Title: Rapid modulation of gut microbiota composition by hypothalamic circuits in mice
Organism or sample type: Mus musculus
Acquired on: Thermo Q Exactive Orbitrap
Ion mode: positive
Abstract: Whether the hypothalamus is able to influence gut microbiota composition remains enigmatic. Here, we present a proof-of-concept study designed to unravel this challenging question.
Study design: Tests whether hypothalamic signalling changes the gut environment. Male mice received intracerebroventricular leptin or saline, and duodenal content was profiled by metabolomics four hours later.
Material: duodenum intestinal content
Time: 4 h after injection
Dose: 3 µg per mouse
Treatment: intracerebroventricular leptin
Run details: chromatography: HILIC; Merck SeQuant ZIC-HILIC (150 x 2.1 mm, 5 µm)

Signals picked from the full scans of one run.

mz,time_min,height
115.070,32.09,3.9e5
61.040,32.09,2.6e5
83.081,32.09,1.7e5
83.065,32.09,6.2e4
108.068,32.14,6.1e5
123.055,32.14,5.0e5
76.039,32.14,4.0e5
66.034,32.14,1.6e5
116.071,32.19,1.7e6
84.081,32.19,1.4e6
130.159,32.19,1.2e6
96.064,32.19,4.9e5
103.955,32.19,8.7e4
82.053,32.19,7.4e4
164.967,32.19,3.1e4
74.096,32.25,8.8e5
60.081,32.25,3.5e5
98.060,32.25,3.0e5
123.100,32.25,3.3e4
84.044,32.30,1.1e5
137.046,32.46,6.4e5
132.077,32.46,5.1e5
162.112,32.46,3.2e5
160.133,32.46,2.6e5
72.081,32.52,9.2e5
60.081,32.52,3.3e5
83.080,32.52,1.1e5
146.980,32.57,1.4e6
96.064,32.62,4.2e5
82.053,32.62,7.1e4
104.071,32.84,4.3e5
130.159,32.89,1.6e6
